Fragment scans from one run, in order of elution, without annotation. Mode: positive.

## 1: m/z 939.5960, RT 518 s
(146.9820, 1);(216.9170, 1);(226.9507, 2);(301.1808, 1);(326.0649, 1);(528.2839, 1);(617.4490, 1);(618.4554, 1);(661.3962, 2);(662.4101, 1);(708.1647, 1);(711.4668, 1);(711.5340, 1);(712.5696, 1);(800.5219, 1);(801.5142, 1);(935.1091, 1);(936.1905, 1);(937.1902, 1);(937.5173, 1);(937.6004, 2);(939.5995, 100)

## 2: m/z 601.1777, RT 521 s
(135.0019, 6);(158.9643, 8);(192.9108, 5);(200.9182, 5);(200.9469, 20);(285.0118, 5);(310.9094, 5);(312.2907, 5);(488.2911, 8);(570.5432, 8);(599.4468, 7);(601.1791, 100)

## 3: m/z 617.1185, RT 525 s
(176.0363, 6);(200.9573, 8);(216.9207, 6);(232.0887, 6);(244.9647, 6);(298.8736, 6);(301.0542, 6);(342.9273, 5);(390.1090, 10);(390.1854, 15);(394.9233, 5);(395.1058, 7);(502.3058, 28);(503.2942, 7);(614.3743, 14);(614.4386, 70);(615.3754, 14);(615.4458, 51);(617.1238, 100)

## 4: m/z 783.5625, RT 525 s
(146.9802, 27);(164.0056, 2);(184.0729, 100);(185.0453, 3);(185.0784, 8);(186.0803, 2);(200.9469, 7);(300.1625, 2);(346.1638, 2);(378.9119, 2);(461.2048, 3);(528.4704, 3);(529.4679, 2);(577.5201, 11);(578.5333, 4);(579.5350, 2);(599.4972, 11);(600.4943, 4);(601.3875, 2);(601.4729, 4);(652.4556, 3);(653.4785, 2);(654.4874, 3);(712.5861, 3);(723.4525, 4);(723.5051, 8);(724.4933, 6);(725.4367, 4);(725.4933, 5);(783.5705, 6)

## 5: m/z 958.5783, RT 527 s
(164.0062, 17);(184.0698, 8);(192.0651, 5);(200.9510, 7);(206.0218, 16);(213.1706, 4);(216.9233, 8);(226.9423, 13);(228.0944, 5);(270.9897, 6);(272.0325, 4);(289.9852, 8);(290.0365, 55);(291.0398, 4);(308.0486, 33);(309.0425, 6);(310.8931, 5);(310.9286, 4);(320.8571, 5);(326.0567, 100);(327.0614, 10);(378.9168, 5);(487.2188, 9);(488.9124, 5);(542.4767, 8);(617.4781, 6);(633.5077, 5);(659.5010, 4);(722.4041, 5);(725.5563, 14);(753.4890, 19);(754.3899, 4);(754.5063, 6);(826.5639, 6);(919.5175, 4);(956.5726, 5)

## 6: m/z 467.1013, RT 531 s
(200.9445, 4);(202.8996, 5);(362.0204, 5);(467.1021, 100)

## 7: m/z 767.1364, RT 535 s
(104.1109, 3);(134.9955, 4);(146.9751, 3);(157.0925, 2);(158.9591, 3);(160.1112, 3);(184.0716, 100);(185.0755, 13);(186.0861, 3);(200.9284, 3);(200.9566, 3);(216.9251, 3);(226.9520, 7);(244.9662, 3);(299.0613, 3);(340.2804, 2);(357.0502, 4);(411.3197, 2);(412.3142, 2);(419.0018, 3);(514.4448, 5);(528.4736, 4);(532.4662, 7);(561.5228, 3);(623.4761, 3);(627.5013, 3);(707.4911, 5);(711.5342, 4);(725.3702, 2);(767.1361, 72)

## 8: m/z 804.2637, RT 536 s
(146.9810, 2);(158.9621, 3);(184.0718, 100);(185.0755, 6);(226.9481, 7);(285.0345, 2);(359.0539, 10);(360.0576, 3);(467.1009, 13);(468.1030, 7);(469.0979, 4);(541.1186, 15);(542.1241, 10);(543.1168, 6);(544.1192, 2);(615.1390, 2)

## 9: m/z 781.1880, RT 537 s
(146.9787, 1);(184.0721, 7);(223.0627, 1);(299.0595, 1);(300.0598, 1);(355.0677, 1);(356.0625, 1);(357.0656, 1);(358.0652, 1);(359.0289, 1);(360.0273, 1);(361.0224, 1);(599.5002, 1);(723.4941, 1);(781.1875, 100)

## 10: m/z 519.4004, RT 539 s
(135.0031, 1);(176.9874, 1);(180.8983, 1);(190.9234, 1);(216.9178, 1);(226.9620, 2);(237.0649, 1);(237.1127, 2);(237.1447, 13);(238.1317, 2);(238.1570, 2);(309.1624, 1);(464.0338, 1);(473.3593, 1);(477.3418, 2);(477.3852, 1);(478.3576, 2);(481.4493, 1);(517.2846, 1);(517.3672, 2);(519.4009, 100)

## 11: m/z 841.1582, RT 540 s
(95.0818, 3);(97.0961, 3);(134.9978, 4);(146.9808, 8);(158.9389, 3);(158.9614, 5);(164.0073, 4);(164.9185, 3);(184.0735, 31);(194.0220, 3);(200.9510, 13);(216.9277, 3);(226.9508, 25);(294.9349, 5);(298.8972, 3);(336.9305, 4);(352.9196, 3);(355.0727, 4);(358.0809, 3);(360.0226, 5);(362.9254, 13);(404.9065, 4);(430.9129, 8);(498.8925, 7);(654.4882, 3);(655.4758, 4);(705.2038, 3);(723.4774, 3);(725.5181, 3);(774.5927, 3);(781.1841, 5);(783.1744, 4);(783.5416, 5);(784.5020, 3);(839.2029, 3);(841.1620, 100)

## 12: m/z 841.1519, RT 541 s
(135.0052, 5);(146.9781, 16);(158.9580, 7);(184.0706, 36);(185.0729, 5);(200.9518, 12);(216.9236, 5);(226.9493, 55);(227.9609, 6);(260.9376, 6);(303.0266, 4);(304.8984, 4);(304.9374, 4);(310.9153, 5);(326.8968, 4);(336.9197, 4);(342.8109, 4);(356.0690, 6);(362.9218, 11);(418.9260, 4);(430.9034, 13);(599.4836, 4);(653.4384, 4);(703.6274, 6);(708.1632, 5);(723.4919, 5);(772.5123, 4);(780.4614, 4);(781.1959, 7);(782.1971, 4);(782.5566, 4);(783.1884, 5);(784.4998, 6);(827.5178, 4);(839.2133, 4);(841.1567, 100)

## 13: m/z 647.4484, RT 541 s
(134.9995, 3);(140.0648, 3);(158.0213, 3);(164.9215, 3);(190.8815, 2);(200.9557, 4);(213.0526, 4);(216.9259, 4);(218.9268, 3);(229.0716, 7);(230.0547, 3);(231.0961, 2);(304.9799, 2);(354.8803, 2);(383.3906, 3);(423.1918, 3);(444.1744, 3);(472.9669, 3);(479.2553, 3);(532.4543, 4);(535.1138, 3);(535.3179, 27);(536.3243, 14);(537.3391, 6);(591.4047, 5);(647.4474, 100)

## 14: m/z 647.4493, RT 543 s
(158.9627, 3);(164.9270, 5);(195.0731, 4);(200.9457, 7);(213.0733, 24);(214.0894, 4);(226.9488, 4);(229.0392, 4);(229.0776, 3);(242.9628, 3);(423.1855, 4);(461.2498, 3);(477.3091, 3);(479.2650, 6);(535.2823, 7);(535.3226, 33);(536.3079, 3);(536.3430, 6);(537.3395, 7);(538.3536, 3);(589.4658, 3);(592.2737, 3);(647.4470, 100)

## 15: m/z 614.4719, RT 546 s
(226.9569, 4);(546.2607, 2);(546.4030, 10);(546.4830, 100);(547.3884, 3);(547.4879, 30);(548.4874, 7)

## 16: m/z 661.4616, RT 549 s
(133.0640, 2);(151.0795, 2);(161.0575, 3);(164.9188, 2);(179.0689, 7);(180.0711, 2);(189.0475, 3);(197.0778, 5);(207.0628, 7);(208.0685, 2);(225.0741, 53);(226.0781, 8);(227.0800, 3);(243.0828, 4);(265.0678, 1);(377.1925, 6);(378.1927, 3);(419.1998, 1);(437.1876, 4);(437.2143, 7);(489.3227, 8);(490.3369, 3);(549.2240, 1);(549.3417, 16);(550.2339, 1);(550.3379, 5);(593.2630, 2);(593.3134, 1);(601.3771, 5);(601.4368, 14);(602.4395, 6);(658.3968, 1);(658.5077, 5);(659.5057, 3);(659.5284, 3);(661.4619, 100)

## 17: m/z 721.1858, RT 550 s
(109.1026, 6);(134.9919, 5);(142.9355, 11);(159.0432, 5);(164.9216, 21);(166.9143, 7);(173.1538, 5);(174.9603, 6);(184.0700, 18);(185.0736, 6);(187.1372, 5);(200.9512, 15);(206.8972, 7);(223.0581, 6);(225.0496, 5);(226.9508, 13);(234.9094, 10);(239.0702, 6);(299.0518, 6);(350.1948, 5);(358.0347, 5);(359.2504, 7);(360.0386, 6);(361.0285, 7);(363.2411, 5);(364.2455, 8);(378.9244, 6);(391.3640, 5);(542.4761, 9);(593.2715, 6);(661.4449, 6);(661.5087, 6);(666.3912, 5);(718.4022, 5);(719.4641, 5);(721.1864, 100)

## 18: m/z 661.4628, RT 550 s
(133.0628, 2);(151.0715, 2);(161.0602, 6);(179.0671, 5);(189.0526, 3);(197.0775, 3);(207.0630, 13);(208.0743, 1);(225.0739, 55);(226.0790, 6);(243.0859, 6);(377.1924, 7);(378.1988, 2);(434.2432, 2);(437.1567, 1);(437.2107, 6);(438.2151, 1);(489.2349, 1);(489.3152, 17);(490.3226, 4);(546.3721, 4);(547.3724, 1);(549.3386, 19);(550.3412, 7);(551.3456, 1);(601.4414, 20);(602.4462, 6);(603.4221, 1);(658.5006, 10);(659.5040, 7);(661.4633, 100)

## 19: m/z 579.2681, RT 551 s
(142.9371, 24);(144.9245, 2);(164.8856, 5);(164.9197, 100);(166.9167, 5);(295.1880, 9);(511.2538, 2);(517.4139, 2);(577.2914, 3);(577.4427, 38);(579.2722, 2)

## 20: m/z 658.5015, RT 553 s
(135.0057, 3);(147.0493, 3);(151.0807, 3);(161.0628, 4);(164.9167, 3);(179.0658, 9);(197.0747, 4);(207.0620, 14);(225.0736, 100);(226.0789, 7);(243.0723, 6);(243.0933, 4);(377.1844, 9);(416.2325, 3);(434.2509, 9);(437.2111, 9);(489.2481, 4);(489.3244, 14);(490.2784, 3);(544.3187, 3);(544.3646, 8);(546.3001, 3);(546.3759, 20);(547.3817, 12);(549.3394, 18);(550.2923, 3);(550.3454, 5);(593.2506, 3);(593.2797, 4);(601.4410, 19);(602.3694, 3);(602.4465, 8);(655.4642, 3);(655.5294, 4);(656.4871, 15);(658.5017, 98)

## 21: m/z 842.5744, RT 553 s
(146.9778, 5);(164.9212, 5);(184.0717, 25);(185.0774, 3);(226.9471, 4);(232.9088, 11);(273.1375, 6);(282.1421, 4);(284.1583, 4);(290.8621, 4);(300.1483, 8);(300.8919, 6);(318.1696, 8);(319.1639, 7);(323.1645, 4);(328.1210, 4);(328.1446, 5);(331.2279, 6);(346.1634, 21);(347.1300, 3);(347.1703, 4);(364.1725, 12);(365.1887, 6);(368.8588, 3);(528.4532, 4);(670.4112, 5);(722.5278, 4);(731.4542, 4);(782.5445, 15);(783.5654, 13);(784.5243, 4);(784.5837, 6);(840.6556, 4);(842.5789, 100)

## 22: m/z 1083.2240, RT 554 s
(355.0618, 3);(358.0416, 2);(808.4897, 4);(1080.8257, 2);(1080.9315, 3);(1081.2269, 96);(1083.2249, 100)

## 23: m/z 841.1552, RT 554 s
(146.9819, 5);(164.9222, 6);(184.0754, 23);(207.0848, 4);(222.8778, 8);(226.9493, 18);(232.9032, 16);(254.1545, 4);(255.9816, 4);(290.8732, 8);(300.1366, 4);(300.1631, 7);(318.1758, 7);(328.1358, 6);(346.0749, 4);(346.1601, 15);(347.1636, 14);(356.0645, 5);(359.0280, 4);(364.1630, 8);(417.0393, 4);(430.9137, 5);(547.3792, 4);(547.4243, 6);(548.3983, 4);(585.4294, 6);(587.4523, 5);(655.4695, 4);(731.4469, 5);(782.5452, 8);(783.5402, 8);(783.5750, 8);(784.5173, 4);(831.0282, 3);(837.6094, 5);(841.1584, 100)

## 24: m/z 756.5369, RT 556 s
(184.0703, 14);(200.9566, 6);(218.9096, 3);(226.9458, 4);(229.1190, 3);(246.1099, 2);(246.1489, 4);(256.1320, 6);(274.1441, 11);(292.1535, 6);(302.1380, 11);(320.0860, 4);(320.1477, 27);(321.1306, 7);(321.1611, 4);(322.1429, 4);(338.1615, 6);(472.2494, 10);(501.3116, 8);(532.2396, 3);(532.2761, 6);(584.3932, 11);(585.3748, 3);(585.4023, 3);(644.3009, 3);(644.3566, 6);(644.4130, 12);(645.4236, 6);(696.3952, 3);(696.4651, 9);(696.5164, 15);(697.4716, 5);(697.5267, 14);(698.5172, 3);(753.5547, 2);(756.5394, 100)

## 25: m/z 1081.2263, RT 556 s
(164.9151, 3);(200.9509, 4);(226.9512, 7);(297.0840, 3);(300.0533, 4);(355.0730, 5);(359.0259, 5);(371.0820, 4);(415.0315, 4);(430.9106, 3);(431.0639, 4);(432.0567, 4);(433.0910, 4);(438.2073, 4);(477.0005, 3);(489.0363, 4);(564.0882, 4);(676.1071, 4);(711.5490, 3);(768.4780, 4);(782.6102, 4);(808.4844, 16);(809.4472, 5);(809.5190, 5);(826.4802, 4);(826.5367, 3);(828.5478, 4);(877.4881, 3);(1081.2245, 100)

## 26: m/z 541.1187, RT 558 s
(200.9502, 1);(264.2645, 1);(299.0578, 1);(300.0652, 1);(301.0594, 1);(302.0610, 1);(541.1176, 100)

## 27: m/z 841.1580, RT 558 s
(158.9600, 3);(164.9273, 3);(167.0525, 3);(168.0528, 2);(184.0367, 2);(184.0690, 7);(200.9505, 6);(222.8493, 2);(222.8772, 5);(224.0705, 2);(224.7655, 2);(226.9499, 17);(232.9012, 5);(239.0979, 2);(299.0681, 4);(300.8931, 3);(346.1669, 6);(355.0490, 3);(357.0635, 3);(362.9137, 6);(366.9378, 2);(418.9970, 4);(420.9731, 3);(426.8437, 3);(430.9235, 4);(436.8637, 3);(476.0022, 3);(611.3851, 2);(621.4880, 2);(781.4816, 2);(783.5427, 5);(783.6011, 4);(837.5088, 3);(841.1589, 100)

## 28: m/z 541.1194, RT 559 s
(135.0019, 1);(167.0592, 1);(169.0521, 1);(200.9504, 2);(256.2556, 1);(264.2648, 1);(278.2831, 1);(299.0636, 2);(300.0613, 1);(301.0601, 2);(302.0598, 1);(346.9613, 1);(347.9690, 1);(541.1185, 100)

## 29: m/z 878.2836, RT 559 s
(136.9999, 5);(184.0705, 7);(210.9906, 2);(211.0221, 6);(216.9263, 2);(284.9944, 2);(285.0356, 4);(358.9304, 2);(359.0546, 30);(360.0559, 10);(361.0494, 5);(433.0758, 29);(434.0721, 13);(435.0725, 9);(436.0812, 2);(467.1014, 37);(468.1008, 16);(469.0933, 15);(541.1199, 100);(542.1218, 52);(543.0465, 7);(543.1216, 31);(544.0222, 3);(544.1176, 10);(545.1170, 3);(615.1312, 11);(616.1390, 8);(617.1385, 7);(808.4440, 5);(808.4910, 10);(809.4963, 5)

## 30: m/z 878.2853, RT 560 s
(135.0057, 5);(137.0000, 4);(158.9650, 3);(167.9772, 4);(184.0738, 16);(200.9491, 9);(211.0216, 6);(216.9169, 3);(226.9539, 6);(285.0431, 8);(299.0588, 4);(301.0510, 4);(336.9260, 8);(359.0509, 26);(360.0542, 11);(361.0629, 11);(404.9053, 7);(433.0745, 33);(434.0785, 11);(435.0607, 7);(436.0094, 4);(467.1016, 45);(468.0986, 26);(469.1024, 16);(470.0966, 6);(541.1190, 100);(542.1218, 62);(542.9747, 4);(543.1198, 37);(544.1249, 11);(545.1168, 4);(615.1311, 10);(616.1326, 7);(618.1412, 6);(808.4924, 23);(809.4918, 11)

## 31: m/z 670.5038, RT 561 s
(95.0872, 8);(135.0007, 10);(158.9626, 7);(200.9193, 6);(200.9521, 32);(226.9150, 6);(226.9485, 23);(270.9646, 8);(312.2823, 8);(334.1331, 7);(428.2524, 8);(446.1599, 6);(446.2477, 28);(447.2557, 5);(558.3854, 30);(559.3765, 15);(629.3708, 7);(630.3929, 5);(636.8065, 5);(666.8197, 5);(667.4467, 6);(667.5138, 27);(668.5137, 21);(670.5024, 100)

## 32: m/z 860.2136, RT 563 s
(184.0782, 3);(200.9543, 3);(226.9458, 2);(856.2111, 53);(857.2073, 100);(858.0757, 5);(858.2051, 70);(860.2024, 18)

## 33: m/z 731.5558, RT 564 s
(200.9514, 2);(226.9489, 4);(363.1293, 6);(363.2129, 100);(364.2139, 23);(365.2163, 3);(729.5906, 2);(731.5629, 49)

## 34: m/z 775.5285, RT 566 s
(97.0988, 6);(104.0989, 6);(110.0989, 7);(135.0011, 13);(145.0962, 6);(146.9804, 12);(158.9607, 12);(182.9303, 5);(184.0655, 28);(200.9517, 37);(216.9172, 8);(218.9288, 6);(221.0726, 5);(222.8776, 9);(226.9534, 38);(232.9052, 8);(265.0640, 7);(267.0805, 17);(336.9251, 10);(362.9051, 10);(370.8962, 6);(437.1833, 7);(535.2644, 5);(551.2824, 10);(663.4153, 11);(664.3975, 8);(665.4362, 5);(666.4860, 6);(713.4924, 6);(719.4828, 5);(773.0936, 7);(773.5876, 6);(773.6635, 5);(775.5209, 100)

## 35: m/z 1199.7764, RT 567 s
(167.0585, 1);(226.9523, 3);(246.0309, 1);(299.0443, 2);(362.9276, 4);(566.8771, 1);(800.5276, 1);(827.5313, 1);(1197.4996, 2);(1197.7477, 12);(1199.7896, 100)

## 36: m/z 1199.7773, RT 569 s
(219.1786, 1);(226.9480, 2);(284.9098, 1);(359.0106, 1);(565.1554, 1);(581.4141, 1);(676.3669, 1);(731.3341, 1);(732.4209, 1);(785.3575, 1);(1042.9857, 1);(1197.7449, 2);(1197.8048, 1);(1199.7723, 100)

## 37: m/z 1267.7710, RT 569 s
(294.9319, 4);(316.9785, 4);(1199.5138, 9);(1199.7778, 100);(1200.5824, 8);(1200.7859, 98);(1201.5765, 6);(1201.6471, 5);(1201.7676, 31);(1202.7798, 9);(1202.8354, 7);(1203.7662, 5)

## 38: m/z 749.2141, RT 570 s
(143.0860, 3);(184.0692, 5);(200.9482, 5);(216.9135, 3);(223.0631, 5);(226.0469, 5);(226.9510, 9);(269.9812, 4);(270.9775, 4);(284.9193, 3);(284.9871, 4);(299.0386, 3);(301.0447, 6);(302.0600, 4);(339.9764, 3);(357.0276, 4);(357.0563, 8);(359.0276, 10);(359.2596, 4);(360.0236, 8);(361.0098, 4);(373.1102, 3);(382.2054, 5);(410.8460, 4);(430.0679, 4);(431.0786, 6);(485.1631, 3);(494.2229, 3);(608.4974, 4);(747.5026, 3);(749.2113, 100)

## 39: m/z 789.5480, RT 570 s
(97.0976, 6);(120.9656, 6);(146.9778, 5);(164.0063, 13);(184.0670, 29);(189.0974, 6);(200.9492, 8);(207.0951, 9);(216.9160, 9);(226.9532, 13);(235.0909, 7);(244.9759, 10);(279.0792, 10);(297.0956, 20);(298.0995, 7);(310.9180, 6);(353.1487, 6);(355.0627, 5);(359.0065, 5);(505.2699, 6);(617.3802, 5);(623.4857, 11);(645.4891, 20);(646.4321, 5);(646.4807, 9);(677.4222, 10);(729.4711, 6);(729.5308, 13);(730.5057, 5);(730.5291, 6);(743.4697, 6);(786.4981, 8);(786.5781, 10);(787.5246, 9);(787.5832, 12);(789.5506, 100)

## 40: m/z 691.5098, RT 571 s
(158.9644, 15);(163.0090, 6);(184.0696, 100);(200.9126, 5);(200.9469, 19);(216.9216, 30);(218.9092, 9);(226.9480, 42);(235.1021, 5);(268.2951, 5);(323.1678, 6);(323.2180, 39);(323.2822, 6);(324.2169, 12);(365.1464, 8);(411.2727, 6);(465.2386, 9);(467.2483, 15);(577.3466, 11);(578.3668, 7);(579.3754, 10);(580.3838, 8);(689.4227, 12);(689.4916, 56);(691.5056, 86)

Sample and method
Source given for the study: animalia
Instrument: maXis
Preparation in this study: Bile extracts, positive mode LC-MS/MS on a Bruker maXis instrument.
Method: positive mode LC-MS/MS, maXis
Material: bile
Data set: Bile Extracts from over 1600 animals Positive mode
